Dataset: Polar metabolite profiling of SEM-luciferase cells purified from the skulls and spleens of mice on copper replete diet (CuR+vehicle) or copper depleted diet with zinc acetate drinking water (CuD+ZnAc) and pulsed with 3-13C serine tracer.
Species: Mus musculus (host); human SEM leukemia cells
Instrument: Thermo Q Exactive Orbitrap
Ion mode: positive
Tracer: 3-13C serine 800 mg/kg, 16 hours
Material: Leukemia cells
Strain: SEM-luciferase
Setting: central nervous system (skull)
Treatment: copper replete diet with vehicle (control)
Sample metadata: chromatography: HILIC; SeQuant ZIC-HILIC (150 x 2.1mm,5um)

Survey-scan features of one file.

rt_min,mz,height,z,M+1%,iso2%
6.28,126.102,8.0e5,-,-,-
6.28,279.061,5.0e5,-,-,-
6.28,499.037,4.0e5,-,-,-
6.28,301.041,3.9e5,-,-,-
6.28,173.055,3.6e5,-,-,-
6.28,282.110,3.5e5,-,-,-
6.28,878.436,3.4e5,-,-,-
6.28,183.028,3.1e5,-,-,-
6.28,95.049,2.9e5,-,-,-
6.28,469.371,2.7e5,-,-,-
6.28,173.043,2.5e5,-,-,-
6.28,144.096,2.5e5,-,-,-
6.28,362.104,2.4e5,-,-,-
6.28,142.086,2.0e5,-,-,-
6.28,96.068,1.8e5,-,-,-
6.28,349.059,1.8e5,-,-,-
6.28,555.078,1.6e5,-,-,-
6.28,227.100,1.5e5,-,-,-
6.30,188.100,1.5e6,-,-,-
6.30,227.052,1.1e6,-,-,-
6.30,307.028,9.9e5,-,-,-
6.30,171.089,8.9e5,-,-,-
6.30,156.073,5.8e5,-,-,-
6.30,289.063,4.2e5,-,-,-
6.30,322.119,3.2e5,-,-,-
6.30,278.077,3.1e5,-,-,-
6.30,156.101,3.0e5,-,-,-
6.30,186.112,2.7e5,-,-,-
6.30,417.187,2.0e5,-,-,-
6.30,396.177,1.6e5,-,-,-
6.32,191.104,1.3e6,-,-,-
6.32,261.053,8.6e5,-,-,-
6.32,127.075,6.1e5,-,-,-
6.32,269.032,5.6e5,-,-,-
6.32,454.151,4.2e5,-,-,-
6.32,113.023,3.3e5,-,-,-
6.32,809.557,3.2e5,-,-,-
6.32,223.104,3.1e5,-,-,-
6.32,109.076,2.4e5,-,-,-
6.32,112.050,2.3e5,-,-,-
6.32,180.101,2.1e5,-,-,-
6.32,115.050,1.8e5,-,-,-
6.32,348.054,1.8e5,-,-,-
6.34,111.091,1.3e6,-,-,-
6.34,124.047,1.1e6,-,-,-
6.34,182.072,8.1e5,-,-,-
6.34,301.020,7.7e5,-,-,-
6.34,183.077,5.3e5,-,-,-
6.34,702.979,4.5e5,-,-,-
6.34,796.589,4.2e5,-,-,-
6.34,247.160,2.9e5,-,-,-
6.34,170.117,2.9e5,-,-,-
6.34,202.179,2.6e5,-,-,-
6.34,190.107,2.5e5,-,-,-
6.34,91.713,2.2e5,-,-,-
6.34,280.153,2.0e5,-,-,-
6.34,162.008,1.8e5,-,-,-
6.34,173.201,1.7e5,-,-,-
6.36,319.050,8.3e5,-,-,-
6.36,226.042,6.9e5,-,-,-
6.36,308.122,6.8e5,-,-,-
6.36,125.070,6.7e5,-,-,-
6.36,782.536,5.5e5,-,-,-
6.36,137.059,4.7e5,-,-,-
6.36,125.090,4.6e5,-,-,-
6.36,91.054,3.9e5,-,-,-
6.36,435.194,3.6e5,-,-,-
6.36,156.076,3.0e5,-,-,-
6.36,294.106,2.5e5,-,-,-
6.36,260.189,2.4e5,-,-,-
6.36,285.073,1.7e5,-,-,-
6.36,772.589,1.7e5,-,-,-
6.38,197.043,8.4e5,-,-,-
6.38,224.055,6.5e5,-,-,-
6.38,426.346,3.0e5,-,-,-
6.38,173.080,2.8e5,-,-,-
6.38,119.068,2.5e5,-,-,-
6.38,260.069,2.3e5,-,-,-
6.40,457.278,1.5e6,-,-,-
6.40,146.080,1.4e6,-,-,-
6.40,380.128,9.1e5,1,24,-
6.40,808.552,4.3e5,-,-,-
6.40,438.195,3.9e5,-,-,-
6.40,143.081,3.8e5,-,-,-
6.40,723.479,3.2e5,-,-,-
6.40,813.588,3.0e5,-,-,-
6.40,411.355,2.8e5,-,-,-
6.40,198.042,2.6e5,-,-,-
6.40,577.380,2.6e5,-,-,-
6.40,413.371,2.5e5,-,-,-
6.40,210.041,2.5e5,-,-,-
6.40,290.259,2.4e5,-,-,-
6.40,353.308,2.2e5,-,-,-
6.40,200.183,1.9e5,-,-,-
6.40,208.168,1.7e5,-,-,-
6.42,162.121,1.2e6,-,-,-
6.42,195.122,7.0e5,-,-,-
6.42,367.031,3.3e5,-,-,-
6.42,251.179,2.6e5,-,-,-
6.42,370.149,2.5e5,-,-,-
